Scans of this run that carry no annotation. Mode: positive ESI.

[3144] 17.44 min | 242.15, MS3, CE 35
82.9448 / 4.6, 128.9707 / 9.6, 196.0757 / 100.0, 224.1817 / 3.7, 225.1918 / 3.0

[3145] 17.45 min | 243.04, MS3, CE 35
128.9981 / 2.1, 131.9935 / 3.3, 197.0151 / 100.0, 215.0545 / 1.7, 224.4202 / 2.6, 225.0813 / 47.1

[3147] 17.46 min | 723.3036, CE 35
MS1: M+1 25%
218.9933 / 79.0, 333.1971 / 40.0, 411.3957 / 88.4, 512.7836 / 38.5, 532.5385 / 68.7, 535.4932 / 44.6, 550.0422 / 59.5, 558.8848 / 51.3, 637.7650 / 82.1, 679.7991 / 100.0, 687.2828 / 56.1, 704.3595 / 44.2, 705.4830 / 79.4, 706.7604 / 90.8

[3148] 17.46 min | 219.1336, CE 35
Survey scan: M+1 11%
71.9599 / 5.6, 120.0473 / 4.9, 131.9427 / 14.2, 173.0364 / 33.3, 190.8861 / 1.6, 201.0267 / 100.0

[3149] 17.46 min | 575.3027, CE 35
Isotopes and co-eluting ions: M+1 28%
216.9579 / 6.6, 226.9712 / 4.7, 234.1510 / 5.5, 313.1553 / 6.4, 331.1713 / 24.1, 332.1718 / 5.6, 342.1867 / 8.3, 349.1712 / 46.8, 425.2791 / 11.7, 443.2784 / 93.8, 444.2882 / 16.3, 540.2725 / 5.4, 557.3229 / 100.0, 558.3026 / 45.7

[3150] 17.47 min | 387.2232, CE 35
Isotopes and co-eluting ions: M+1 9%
187.1114 / 8.5, 203.0620 / 100.0, 215.1003 / 3.7, 254.0779 / 13.9, 270.1691 / 2.7, 272.2233 / 16.2, 274.2503 / 2.6, 290.3045 / 2.2, 343.3193 / 2.9, 351.1410 / 1.9, 369.2334 / 25.7, 370.2683 / 4.2, 377.9738 / 11.3, 378.9372 / 5.7

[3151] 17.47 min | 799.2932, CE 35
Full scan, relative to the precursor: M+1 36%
295.2332 / 100.0, 325.1587 / 28.1, 451.0583 / 8.1, 486.3595 / 9.9, 487.0683 / 9.9, 501.1715 / 7.1, 504.9227 / 9.0, 600.3403 / 6.6, 613.5241 / 5.9, 623.7386 / 10.0, 651.8331 / 5.9, 741.5356 / 7.3, 780.2828 / 11.8, 781.2747 / 26.9

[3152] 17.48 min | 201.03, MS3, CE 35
71.9355 / 36.9, 111.8933 / 1.5, 128.1056 / 1.6, 130.0631 / 24.3, 152.9669 / 1.1, 155.0632 / 4.7, 173.0144 / 100.0, 183.1786 / 4.1, 184.1059 / 2.6, 192.3147 / 2.3

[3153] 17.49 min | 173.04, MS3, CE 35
69.9836 / 2.1, 71.9226 / 1.8, 86.0593 / 51.2, 86.9855 / 100.0, 105.0802 / 4.4, 126.0987 / 3.1, 128.0346 / 77.9, 143.0332 / 13.9, 145.3594 / 1.7, 155.0732 / 11.8, 156.0700 / 3.6

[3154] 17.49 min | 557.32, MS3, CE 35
226.1744 / 1.7, 227.0849 / 5.2, 244.1431 / 1.3, 285.2110 / 4.8, 313.1056 / 2.9, 314.2228 / 3.9, 331.1530 / 100.0, 399.3881 / 1.3, 426.3876 / 2.6, 443.5743 / 1.8, 444.3022 / 8.5, 472.2563 / 4.0, 539.3350 / 9.1, 540.3389 / 19.2

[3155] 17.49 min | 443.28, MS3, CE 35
130.0137 / 2.9, 171.1579 / 3.2, 199.1484 / 4.9, 200.0795 / 3.1, 215.0800 / 6.2, 217.1254 / 100.0, 227.1073 / 25.9, 312.2198 / 2.6, 330.0867 / 21.4, 342.2506 / 36.2, 385.4888 / 4.0, 397.0752 / 4.9, 415.3481 / 21.8, 425.2812 / 22.9

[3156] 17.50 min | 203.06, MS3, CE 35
68.1146 / 2.4, 69.9360 / 100.0, 115.8653 / 12.4, 185.0788 / 89.6

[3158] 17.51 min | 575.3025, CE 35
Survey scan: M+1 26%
217.1426 / 7.7, 227.1157 / 3.9, 313.1344 / 5.9, 330.0672 / 4.6, 331.1620 / 27.3, 342.2617 / 8.6, 349.1276 / 38.5, 425.2250 / 10.3, 443.2282 / 82.3, 462.2712 / 4.8, 539.3745 / 4.6, 540.3504 / 4.9, 557.3200 / 100.0, 558.3528 / 18.8

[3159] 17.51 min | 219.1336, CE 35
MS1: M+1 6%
71.9630 / 5.9, 119.9003 / 4.9, 132.0289 / 14.6, 148.0331 / 1.2, 173.0305 / 27.2, 190.8388 / 1.9, 201.0856 / 100.0

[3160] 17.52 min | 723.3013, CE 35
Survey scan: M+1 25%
219.0104 / 100.0, 473.3085 / 9.1, 518.4363 / 8.0, 569.0067 / 24.3, 576.4345 / 7.9, 577.4263 / 6.6, 601.8542 / 8.6, 604.1945 / 6.8, 656.1215 / 7.8, 664.3466 / 27.3, 686.3367 / 11.9, 704.8222 / 7.8, 705.6135 / 27.7, 714.7138 / 18.7

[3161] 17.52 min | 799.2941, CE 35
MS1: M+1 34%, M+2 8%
295.2227 / 100.0, 325.0458 / 23.8, 426.0522 / 7.9, 486.8004 / 10.3, 558.4163 / 7.1, 583.3682 / 7.7, 586.2249 / 5.0, 649.0977 / 5.8, 666.1403 / 5.3, 684.1652 / 9.1, 735.3802 / 11.4, 780.3873 / 14.7, 781.3931 / 9.7, 782.3812 / 13.6

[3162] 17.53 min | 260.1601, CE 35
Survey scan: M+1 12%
129.1487 / 3.0, 147.0350 / 2.5, 171.0652 / 1.5, 185.0500 / 2.6, 242.1648 / 100.0, 243.1029 / 79.1, 250.9536 / 3.9

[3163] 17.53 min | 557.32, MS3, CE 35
226.0770 / 3.3, 227.1829 / 8.0, 258.2363 / 5.0, 268.0265 / 1.7, 285.0878 / 4.2, 295.3256 / 2.4, 314.1119 / 4.6, 331.1724 / 100.0, 345.1544 / 2.3, 425.2639 / 2.3, 443.4145 / 2.6, 494.1812 / 3.3, 539.3271 / 15.5, 540.3187 / 18.0

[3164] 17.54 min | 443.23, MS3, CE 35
130.0256 / 5.3, 199.1171 / 23.6, 217.0699 / 100.0, 227.1917 / 20.9, 239.2296 / 2.5, 267.4106 / 4.3, 330.1194 / 35.4, 342.3112 / 46.6, 382.3324 / 2.9, 397.0010 / 6.2, 398.0941 / 2.9, 398.9604 / 3.2, 415.2444 / 10.0, 425.2634 / 19.7

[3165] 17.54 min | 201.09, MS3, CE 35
71.8863 / 47.0, 110.1870 / 1.2, 130.0248 / 39.6, 144.0449 / 2.0, 155.1711 / 8.6, 172.1685 / 16.8, 173.0905 / 100.0, 183.0298 / 4.3, 183.8456 / 5.8

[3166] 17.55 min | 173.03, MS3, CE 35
70.0739 / 4.1, 85.9265 / 22.9, 86.9815 / 100.0, 105.0237 / 4.6, 116.7647 / 11.1, 128.0948 / 46.5, 142.9399 / 4.3, 154.9512 / 1.8, 156.1109 / 5.4

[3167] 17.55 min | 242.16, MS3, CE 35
83.0947 / 2.3, 129.0007 / 7.0, 196.1384 / 100.0, 224.0924 / 3.2, 225.1436 / 1.0

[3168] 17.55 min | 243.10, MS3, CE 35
128.9547 / 1.2, 132.0294 / 2.6, 197.0047 / 100.0, 224.9477 / 55.5

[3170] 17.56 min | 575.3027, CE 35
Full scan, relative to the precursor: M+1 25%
217.1092 / 6.9, 227.0008 / 4.7, 234.1563 / 4.0, 313.2104 / 4.7, 331.1033 / 21.8, 342.1779 / 8.2, 349.2334 / 34.5, 425.1471 / 8.9, 443.1940 / 83.1, 462.3878 / 4.1, 539.2796 / 4.6, 540.3178 / 3.8, 557.3048 / 100.0, 558.3365 / 23.3

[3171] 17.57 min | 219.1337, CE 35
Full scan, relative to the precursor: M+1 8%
71.9745 / 7.4, 119.9072 / 5.5, 131.9923 / 13.8, 173.1133 / 29.7, 190.8246 / 1.5, 201.0397 / 100.0

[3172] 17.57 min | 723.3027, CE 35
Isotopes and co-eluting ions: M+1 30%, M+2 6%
219.0608 / 100.0, 354.3700 / 9.7, 475.4042 / 8.7, 518.5718 / 9.7, 550.3616 / 16.7, 574.1356 / 17.2, 606.4140 / 10.2, 610.1542 / 9.4, 637.6864 / 7.7, 668.9164 / 18.7, 669.5275 / 8.8, 704.4125 / 16.0, 705.5377 / 15.8, 706.3525 / 25.7

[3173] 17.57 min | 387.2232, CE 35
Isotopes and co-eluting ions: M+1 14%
187.0627 / 8.7, 203.1140 / 100.0, 215.2072 / 1.7, 254.1469 / 12.3, 272.1018 / 12.9, 302.0467 / 1.6, 341.0576 / 3.1, 351.0001 / 1.6, 367.1461 / 1.5, 369.1941 / 20.7, 370.3254 / 3.6, 374.7894 / 1.8, 377.7224 / 2.1, 378.4524 / 3.8

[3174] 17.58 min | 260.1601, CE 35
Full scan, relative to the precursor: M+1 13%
129.0728 / 5.5, 147.0525 / 1.7, 170.9642 / 1.9, 184.9709 / 1.8, 242.1374 / 100.0, 243.1933 / 88.9, 251.0713 / 5.3

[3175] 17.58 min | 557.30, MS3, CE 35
215.9922 / 2.8, 227.0360 / 7.9, 244.1368 / 6.2, 258.2202 / 4.0, 285.2056 / 6.1, 312.9431 / 5.5, 314.2151 / 6.5, 331.1908 / 100.0, 425.3233 / 3.6, 426.2737 / 2.2, 443.5933 / 5.8, 444.3501 / 8.5, 539.3073 / 10.7, 540.3021 / 20.5

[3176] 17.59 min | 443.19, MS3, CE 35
129.8631 / 3.3, 199.1295 / 33.4, 200.0599 / 1.6, 217.0963 / 100.0, 226.9792 / 21.0, 286.0398 / 4.7, 312.3706 / 8.5, 330.1646 / 35.0, 342.2883 / 26.1, 397.0574 / 2.8, 398.2036 / 2.7, 399.3384 / 3.0, 415.3469 / 4.7, 425.2163 / 44.8

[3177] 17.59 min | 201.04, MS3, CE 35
71.9756 / 40.2, 85.8689 / 1.2, 129.9816 / 33.1, 132.0624 / 1.3, 155.0124 / 9.8, 172.1099 / 4.8, 173.0986 / 100.0, 183.0426 / 4.5, 184.1419 / 1.4

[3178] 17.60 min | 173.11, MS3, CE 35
85.9093 / 40.2, 86.9549 / 100.0, 88.8522 / 3.4, 104.9969 / 2.6, 116.9346 / 1.9, 126.1375 / 1.5, 128.0432 / 73.2, 142.9477 / 8.7, 155.1430 / 1.8, 155.9838 / 9.8

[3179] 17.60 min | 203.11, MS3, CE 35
69.9271 / 100.0, 116.0767 / 35.7, 175.0858 / 5.3, 185.0515 / 95.9

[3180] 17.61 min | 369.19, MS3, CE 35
185.1340 / 25.4, 195.1129 / 14.2, 212.1574 / 15.9, 223.2212 / 91.9, 253.8877 / 100.0, 323.4669 / 11.0, 325.5248 / 11.8, 340.4511 / 11.0, 351.4620 / 36.6, 352.3900 / 90.2

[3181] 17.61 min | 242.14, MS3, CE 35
82.9995 / 2.5, 129.1133 / 8.0, 196.1029 / 100.0, 197.0916 / 1.8, 224.0785 / 4.3, 225.2421 / 1.7

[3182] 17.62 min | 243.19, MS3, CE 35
128.9718 / 2.5, 132.0536 / 4.7, 197.0916 / 100.0, 224.9846 / 70.8, 226.3479 / 1.2

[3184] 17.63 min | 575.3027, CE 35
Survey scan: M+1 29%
217.0882 / 9.5, 227.0142 / 4.7, 234.1593 / 7.5, 313.1514 / 5.7, 330.0833 / 4.6, 331.2105 / 24.9, 342.2859 / 4.8, 349.2068 / 39.3, 425.2018 / 11.3, 443.2277 / 87.4, 540.3578 / 4.8, 556.6889 / 10.3, 557.3066 / 100.0, 558.2120 / 31.0

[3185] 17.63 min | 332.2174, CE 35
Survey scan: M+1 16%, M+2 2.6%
147.1143 / 1.3, 185.0453 / 9.9, 213.0429 / 100.0, 219.0932 / 1.2, 242.9949 / 16.1, 314.2184 / 73.9, 323.0181 / 1.2

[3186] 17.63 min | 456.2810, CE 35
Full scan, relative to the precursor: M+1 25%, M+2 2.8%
146.9847 / 1.7, 227.1190 / 1.7, 244.0932 / 100.0, 438.2633 / 1.1

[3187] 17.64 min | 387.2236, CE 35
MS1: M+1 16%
187.0594 / 5.0, 203.1134 / 100.0, 215.1137 / 3.2, 217.1754 / 2.6, 254.2169 / 9.1, 265.3067 / 1.0, 270.2397 / 1.7, 272.0549 / 13.9, 273.2874 / 1.2, 290.2635 / 1.1, 343.7402 / 1.3, 369.1494 / 15.1, 370.0857 / 6.6, 378.8295 / 1.2

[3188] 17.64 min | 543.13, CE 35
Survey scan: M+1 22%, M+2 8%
314.9971 / 19.3, 340.3605 / 21.8, 358.1856 / 100.0, 381.1024 / 18.8, 396.3207 / 41.5, 409.2590 / 27.2, 430.2803 / 76.7, 444.0724 / 22.5, 454.3444 / 32.3, 498.3902 / 28.7, 508.4943 / 35.1, 524.2990 / 43.8, 525.2563 / 61.0, 526.3369 / 55.2

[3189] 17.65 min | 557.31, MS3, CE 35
226.1104 / 8.9, 227.2224 / 11.9, 285.2291 / 14.7, 313.0057 / 3.5, 314.1743 / 6.0, 330.5430 / 5.1, 331.2113 / 100.0, 423.5892 / 4.6, 425.1882 / 5.8, 444.4385 / 16.6, 495.4054 / 7.0, 529.2730 / 3.4, 539.2228 / 4.1, 540.2172 / 25.4

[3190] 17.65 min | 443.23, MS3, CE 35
129.9246 / 6.5, 199.0604 / 7.6, 200.3668 / 3.3, 217.0240 / 100.0, 226.9985 / 26.3, 286.2280 / 3.8, 312.2070 / 5.1, 330.0996 / 29.9, 342.2990 / 31.1, 397.1993 / 2.7, 399.2621 / 8.6, 414.4937 / 2.7, 415.3957 / 11.3, 425.3214 / 26.9

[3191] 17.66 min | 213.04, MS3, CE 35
185.0056 / 100.0

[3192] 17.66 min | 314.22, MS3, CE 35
201.1180 / 100.0, 212.9097 / 1.8, 215.2476 / 13.0, 229.1328 / 6.3, 243.2129 / 81.5, 267.4078 / 3.2, 269.2088 / 2.7

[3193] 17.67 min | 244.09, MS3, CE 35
100.8801 / 1.2, 129.0863 / 1.5, 129.9767 / 13.2, 146.9254 / 100.0, 198.1186 / 2.7, 199.1136 / 2.4, 226.0191 / 9.2, 227.1366 / 89.3

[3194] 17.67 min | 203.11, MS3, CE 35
66.9192 / 6.2, 69.8925 / 100.0, 132.0057 / 1.7, 157.2012 / 1.6, 177.0635 / 4.2, 184.9588 / 60.8

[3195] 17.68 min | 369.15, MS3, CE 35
185.1105 / 40.6, 195.0828 / 76.2, 223.0862 / 35.4, 252.0841 / 58.8, 253.9131 / 42.3, 280.2979 / 25.7, 298.4201 / 51.2, 309.2335 / 26.3, 323.2484 / 22.8, 326.1903 / 23.3, 326.8041 / 24.8, 340.2094 / 19.4, 341.3922 / 100.0, 352.0961 / 81.5

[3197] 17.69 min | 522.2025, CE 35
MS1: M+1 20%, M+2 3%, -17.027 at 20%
163.0238 / 6.6, 276.7253 / 1.2, 306.9224 / 1.2, 324.8402 / 39.9, 336.0234 / 1.5, 341.1828 / 1.2, 342.2730 / 1.8, 342.9216 / 10.5, 373.2144 / 5.9, 435.6799 / 1.2, 486.0893 / 12.5, 486.9529 / 100.0, 503.3249 / 7.4, 504.7409 / 99.9

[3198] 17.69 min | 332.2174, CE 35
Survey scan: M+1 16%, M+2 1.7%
128.9983 / 1.6, 130.0016 / 1.1, 147.0289 / 3.4, 156.0576 / 1.9, 157.0711 / 1.0, 185.1103 / 9.4, 213.0353 / 100.0, 218.0810 / 2.0, 243.0307 / 17.4, 314.1992 / 70.8, 323.1768 / 1.4

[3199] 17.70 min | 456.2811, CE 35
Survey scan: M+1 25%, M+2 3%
146.9357 / 1.5, 227.2096 / 2.2, 244.1166 / 100.0

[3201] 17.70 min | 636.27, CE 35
244.2154 / 8.5, 245.1025 / 4.6, 246.1898 / 5.3, 258.7338 / 4.5, 324.8693 / 100.0, 331.0338 / 4.4, 342.0217 / 4.0, 349.0797 / 7.2, 358.2580 / 6.7, 392.2954 / 4.5, 486.7693 / 58.1, 504.7894 / 5.7, 617.5092 / 4.1, 618.3076 / 13.7

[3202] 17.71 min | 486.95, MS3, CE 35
144.7286 / 32.9, 162.9844 / 22.4, 279.3592 / 11.1, 285.3804 / 11.0, 323.1863 / 17.4, 324.1771 / 11.1, 324.8745 / 100.0, 330.3535 / 13.1, 357.2604 / 10.4, 393.9493 / 11.1, 458.0302 / 16.8, 459.0835 / 8.0, 468.0290 / 59.1, 469.3675 / 11.1

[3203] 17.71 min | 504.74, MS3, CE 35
279.1364 / 63.1, 292.1621 / 14.2, 323.1279 / 23.9, 348.3553 / 17.5, 371.3564 / 14.2, 372.1208 / 19.3, 373.2709 / 10.9, 409.9138 / 22.6, 428.1866 / 12.9, 438.3092 / 18.4, 442.5888 / 10.2, 458.3308 / 20.0, 486.3376 / 100.0, 487.5072 / 72.9

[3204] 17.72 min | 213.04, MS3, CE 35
86.0615 / 1.0, 185.0556 / 100.0

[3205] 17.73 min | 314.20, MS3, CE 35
184.9885 / 1.4, 201.1252 / 100.0, 213.2578 / 2.7, 215.1400 / 9.1, 225.1198 / 1.0, 229.1463 / 11.9, 243.1779 / 79.7, 267.1991 / 3.5, 295.9110 / 2.3, 297.0372 / 2.9

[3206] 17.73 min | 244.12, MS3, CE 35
100.9989 / 2.4, 129.0709 / 1.7, 129.9546 / 8.4, 147.0188 / 100.0, 198.0139 / 3.9, 198.9665 / 1.1, 208.9808 / 1.0, 226.4219 / 6.4, 227.1624 / 70.4

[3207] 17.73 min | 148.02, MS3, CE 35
83.9658 / 1.1, 101.9706 / 11.9, 129.9807 / 100.0

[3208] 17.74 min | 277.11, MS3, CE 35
119.9289 / 100.0, 130.0367 / 1.9, 148.0933 / 7.7, 157.9545 / 1.4, 181.0026 / 1.3, 213.2751 / 1.1, 218.1391 / 1.7, 231.0623 / 3.0, 233.3058 / 1.4, 249.0632 / 86.1, 259.1042 / 18.7, 260.0819 / 92.6

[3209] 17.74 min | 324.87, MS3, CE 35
163.1302 / 100.0, 167.6485 / 59.5, 281.5592 / 69.7

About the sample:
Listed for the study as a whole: food metagenome, blank sample
MS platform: LTQ-FT (Thermo Fisher Scientific)
Sample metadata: organism: food metagenome; food: Natto
Data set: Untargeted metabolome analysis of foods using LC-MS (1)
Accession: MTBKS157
